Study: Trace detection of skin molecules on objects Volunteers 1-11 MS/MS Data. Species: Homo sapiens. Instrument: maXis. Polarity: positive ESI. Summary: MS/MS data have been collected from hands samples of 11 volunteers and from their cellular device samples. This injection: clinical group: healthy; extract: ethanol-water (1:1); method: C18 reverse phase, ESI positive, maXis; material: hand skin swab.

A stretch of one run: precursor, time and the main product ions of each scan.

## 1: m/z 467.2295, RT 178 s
mz=159.0935; relInt=0.165
mz=257.2385; relInt=0.124
mz=279.0314; relInt=0.193
mz=308.0094; relInt=0.138
mz=320.9777; relInt=0.119
mz=335.0211; relInt=0.165
mz=336.9715; relInt=0.206
mz=342.0212; relInt=0.234
mz=349.1346; relInt=0.151
mz=349.1904; relInt=0.128
mz=353.9338; relInt=0.216
mz=360.2515; relInt=0.261
mz=383.0975; relInt=0.128
mz=383.2688; relInt=0.128
mz=388.8844; relInt=0.151
mz=397.1287; relInt=0.193
mz=399.0334; relInt=0.170
mz=405.1271; relInt=0.128
mz=447.2194; relInt=0.193
mz=449.2195; relInt=0.142
mz=465.2342; relInt=0.523
mz=467.2288; relInt=1.000

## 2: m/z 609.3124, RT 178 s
mz=211.0342; relInt=0.043
mz=267.1637; relInt=0.068
mz=321.1274; relInt=0.042
mz=337.0993; relInt=0.077
mz=363.0617; relInt=0.073
mz=366.1378; relInt=0.043
mz=406.9426; relInt=0.058
mz=407.0268; relInt=0.043
mz=419.8907; relInt=0.053
mz=479.9738; relInt=0.082
mz=494.9205; relInt=0.058
mz=506.1333; relInt=0.060
mz=514.8915; relInt=0.070
mz=518.8118; relInt=0.047
mz=519.0474; relInt=0.040
mz=550.3072; relInt=0.055
mz=573.1014; relInt=0.073
mz=585.0278; relInt=0.043
mz=606.5767; relInt=0.072
mz=607.4173; relInt=0.058
mz=607.7382; relInt=0.067
mz=609.3073; relInt=1.000

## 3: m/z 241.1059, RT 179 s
mz=101.0097; relInt=0.218
mz=112.0668; relInt=0.197
mz=144.9910; relInt=0.170
mz=147.1038; relInt=0.144
mz=152.0953; relInt=0.229
mz=172.9936; relInt=0.192
mz=183.1010; relInt=0.229
mz=201.1614; relInt=0.207
mz=207.1316; relInt=0.160
mz=217.0161; relInt=0.255
mz=217.0513; relInt=0.149
mz=225.1064; relInt=0.181
mz=241.1031; relInt=1.000

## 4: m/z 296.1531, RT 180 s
mz=122.0623; relInt=0.060
mz=123.1148; relInt=0.071
mz=142.9887; relInt=0.080
mz=159.0619; relInt=0.052
mz=173.1166; relInt=0.079
mz=183.0903; relInt=0.049
mz=215.0313; relInt=0.049
mz=215.0517; relInt=0.069
mz=250.9359; relInt=0.055
mz=257.2441; relInt=0.115
mz=262.0583; relInt=0.066
mz=271.0165; relInt=0.064
mz=272.9024; relInt=0.045
mz=273.0404; relInt=0.057
mz=273.9416; relInt=0.062
mz=275.1280; relInt=0.050
mz=280.1419; relInt=0.049
mz=282.7177; relInt=0.064
mz=284.0636; relInt=0.047
mz=285.0768; relInt=0.049
mz=294.1747; relInt=0.102
mz=296.1524; relInt=1.000

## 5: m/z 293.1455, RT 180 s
mz=89.0587; relInt=0.391
mz=123.1215; relInt=0.443
mz=135.1118; relInt=0.244
mz=164.9206; relInt=0.409
mz=166.0848; relInt=0.374
mz=179.0705; relInt=0.356
mz=179.0891; relInt=0.496
mz=181.0534; relInt=0.296
mz=188.1028; relInt=0.469
mz=201.0514; relInt=0.365
mz=226.9782; relInt=0.522
mz=230.0026; relInt=0.348
mz=232.9316; relInt=0.339
mz=233.0688; relInt=0.391
mz=237.1730; relInt=0.296
mz=249.1182; relInt=0.348
mz=249.1967; relInt=0.383
mz=257.9597; relInt=0.200
mz=271.9209; relInt=0.522
mz=293.1437; relInt=1.000

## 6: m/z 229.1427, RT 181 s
mz=117.9359; relInt=0.127
mz=162.1811; relInt=0.017
mz=175.1136; relInt=0.121
mz=176.0333; relInt=0.105
mz=186.9532; relInt=0.149
mz=201.1104; relInt=0.146
mz=227.1488; relInt=0.069
mz=229.1405; relInt=1.000

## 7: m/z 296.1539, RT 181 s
mz=169.0169; relInt=0.197
mz=177.0904; relInt=0.163
mz=177.1248; relInt=0.180
mz=181.0452; relInt=0.103
mz=203.9323; relInt=0.112
mz=213.9534; relInt=0.232
mz=219.2042; relInt=0.090
mz=236.1265; relInt=0.069
mz=254.9052; relInt=0.146
mz=257.2381; relInt=0.039
mz=273.0500; relInt=0.232
mz=275.2498; relInt=0.185
mz=279.1339; relInt=0.180
mz=296.1510; relInt=1.000

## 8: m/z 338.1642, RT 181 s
mz=155.0676; relInt=0.147
mz=158.9553; relInt=0.156
mz=168.0641; relInt=0.139
mz=193.0612; relInt=0.043
mz=206.0794; relInt=0.221
mz=233.0103; relInt=0.165
mz=243.1242; relInt=0.069
mz=256.8969; relInt=0.139
mz=267.0202; relInt=0.121
mz=313.8867; relInt=0.117
mz=314.0947; relInt=0.238
mz=314.1194; relInt=0.160
mz=318.0939; relInt=0.281
mz=327.6786; relInt=0.203
mz=328.0603; relInt=0.203
mz=331.2271; relInt=0.229
mz=336.1062; relInt=0.182
mz=338.1612; relInt=1.000

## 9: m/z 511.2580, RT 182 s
mz=194.9894; relInt=0.029
mz=232.0248; relInt=0.029
mz=277.3028; relInt=0.037
mz=287.9078; relInt=0.033
mz=298.8665; relInt=0.040
mz=331.2128; relInt=0.029
mz=366.0917; relInt=0.037
mz=369.1194; relInt=0.041
mz=408.9949; relInt=0.030
mz=409.1759; relInt=0.028
mz=411.9969; relInt=0.028
mz=413.1563; relInt=0.030
mz=455.2586; relInt=0.032
mz=481.3249; relInt=0.030
mz=490.4216; relInt=0.033
mz=493.2444; relInt=0.028
mz=494.4732; relInt=0.033
mz=496.2704; relInt=0.026
mz=500.2615; relInt=0.043
mz=503.2151; relInt=0.039
mz=505.1041; relInt=0.030
mz=511.2563; relInt=1.000

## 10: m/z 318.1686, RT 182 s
mz=113.0797; relInt=0.950
mz=127.1056; relInt=0.250
mz=166.0821; relInt=0.900
mz=177.1064; relInt=0.333
mz=181.0480; relInt=0.233
mz=181.0935; relInt=0.467
mz=201.0033; relInt=0.733
mz=220.1151; relInt=1.000
mz=282.2930; relInt=0.850
mz=295.8792; relInt=0.250
mz=296.9030; relInt=0.500
mz=297.1909; relInt=0.267
mz=297.9114; relInt=0.516
mz=299.9161; relInt=0.467
mz=316.1638; relInt=0.617

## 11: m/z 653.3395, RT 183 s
mz=181.0453; relInt=0.123
mz=233.0833; relInt=0.099
mz=303.0794; relInt=0.115
mz=348.7961; relInt=0.150
mz=367.1428; relInt=0.113
mz=393.1116; relInt=0.105
mz=433.8734; relInt=0.115
mz=450.1552; relInt=0.105
mz=460.9500; relInt=0.099
mz=495.2032; relInt=0.113
mz=499.5767; relInt=0.123
mz=500.5685; relInt=0.147
mz=508.0541; relInt=0.107
mz=538.1597; relInt=0.094
mz=581.2714; relInt=0.142
mz=583.2726; relInt=0.115
mz=585.8404; relInt=0.099
mz=604.9606; relInt=0.094
mz=637.3510; relInt=0.118
mz=650.3914; relInt=0.094
mz=651.2793; relInt=0.121
mz=653.3329; relInt=1.000

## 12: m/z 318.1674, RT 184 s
mz=123.1215; relInt=0.077
mz=133.1447; relInt=0.012
mz=160.0582; relInt=0.055
mz=185.1169; relInt=0.061
mz=198.0620; relInt=0.055
mz=203.8927; relInt=0.044
mz=227.9081; relInt=0.053
mz=229.0715; relInt=0.043
mz=238.0990; relInt=0.025
mz=307.0745; relInt=0.039
mz=316.1463; relInt=0.050
mz=318.1656; relInt=1.000
